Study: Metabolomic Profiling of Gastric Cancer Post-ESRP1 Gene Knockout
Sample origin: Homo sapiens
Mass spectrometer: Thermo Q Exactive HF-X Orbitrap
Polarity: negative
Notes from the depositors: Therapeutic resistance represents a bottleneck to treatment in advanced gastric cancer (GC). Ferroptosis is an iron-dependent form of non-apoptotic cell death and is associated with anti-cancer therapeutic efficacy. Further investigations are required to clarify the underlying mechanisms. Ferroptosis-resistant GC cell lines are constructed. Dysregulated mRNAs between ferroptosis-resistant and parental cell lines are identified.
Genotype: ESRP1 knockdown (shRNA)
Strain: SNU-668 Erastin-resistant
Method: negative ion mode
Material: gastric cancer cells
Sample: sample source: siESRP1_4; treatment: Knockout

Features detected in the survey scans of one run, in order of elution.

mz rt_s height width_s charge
573.1804 366 6.3e5 4 -
311.2227 366 4.7e5 10 -
516.2720 366 2.9e5 9 -
458.6501 366 3.3e5 6 -
326.7592 367 6.9e5 15 -
159.8442 367 4.2e5 12 -
96.9210 367 3.2e6 37 -
770.5699 367 4.8e5 12 -
272.7949 367 4.0e5 13 -
400.6916 367 3.3e5 13 -
762.4833 367 3.2e5 8 -
820.5621 368 2.3e6 15 -
830.5910 368 1.4e6 15 -
197.8181 368 7.5e5 10 -
823.5659 368 5.0e5 11 -
437.3223 368 4.6e5 2 -
199.8148 368 4.5e5 5 -
201.9251 368 4.0e5 17 -
255.2327 368 3.0e6 3 1
325.1476 368 1.4e6 4 1
173.8419 368 6.7e5 11 -
473.2987 368 3.9e5 2 -
460.3194 368 3.6e5 2 -
743.5413 368 3.3e5 5 -
281.2484 369 1.5e6 3 -
197.8577 369 1.4e6 22 -
380.2202 369 9.3e5 2 -
277.1443 369 8.9e5 3 -
317.2120 369 3.0e5 3 -
386.1638 369 8.6e5 5 1
211.8303 369 5.2e5 19 -
233.1543 369 4.9e5 16 -
161.8491 369 4.1e5 17 -
576.2851 369 3.5e5 3 -
498.2618 369 2.9e6 3 1
132.9224 369 2.7e6 3 -
313.2382 369 8.0e5 13 -
324.7622 369 3.2e5 22 -
375.1843 369 2.9e5 5 -
215.1647 370 1.1e6 3 -
343.2274 370 8.2e5 3 1
175.8390 370 6.8e5 12 -
328.7562 370 5.7e5 13 -
742.5384 370 4.5e5 15 -
332.2359 370 3.8e5 4 -
309.1528 370 3.3e5 4 -
476.6211 370 2.9e5 5 -
80.9157 370 3.0e6 20 -
203.7985 370 1.2e6 20 -
295.2276 370 8.4e5 3 -
297.8167 370 3.6e5 15 -
400.1793 371 1.4e6 5 -
212.8389 371 7.3e5 14 -
355.1112 371 4.1e5 3 -
386.7149 371 3.3e5 18 -
878.5194 371 3.2e5 6 1
408.2208 371 2.9e5 4 -
804.5752 371 2.4e6 14 -
821.5658 371 1.8e6 15 1
176.8359 371 1.7e6 16 -
398.2653 371 1.4e6 2 -
221.1542 371 1.0e6 2 -
582.2359 371 9.0e5 3 -
345.2431 371 7.7e5 3 -
569.2719 371 6.9e5 5 -
163.8462 371 4.5e5 14 -
815.5183 371 4.3e5 7 -
327.2327 371 3.9e5 3 -
286.1845 371 3.7e5 4 -
767.5183 371 3.1e5 7 -
796.5454 372 1.7e6 14 1
461.2778 372 1.2e6 3 1
319.2276 372 5.5e5 11 -
852.5042 372 5.0e5 9 -
568.2668 372 4.9e5 3 -
806.5821 372 4.4e5 10 -
222.8294 372 4.3e5 15 -
602.3013 372 3.8e5 2 -
288.7691 372 3.8e5 10 -
424.2467 372 3.2e5 2 -
468.2722 372 3.0e5 4 -
303.2326 372 8.2e5 3 -
831.5941 372 6.7e5 13 -
666.0589 372 6.7e5 4 1
494.2520 372 6.0e5 3 -
512.2978 372 5.3e5 2 -
250.1446 372 4.1e5 4 -
140.8715 372 3.1e5 9 -
619.2879 373 2.1e6 4 1
309.1739 373 1.3e6 3 1
130.9912 373 1.0e6 13 -
253.2172 373 9.1e5 4 -
558.2357 373 8.6e5 3 -
578.3014 373 6.9e5 5 -
585.2552 373 5.0e5 2 -
298.2466 373 3.9e5 5 -
560.2335 373 3.5e5 2 -
81.9771 373 3.4e5 13 -
825.5476 373 3.2e5 5 -
526.2930 373 3.1e6 3 1
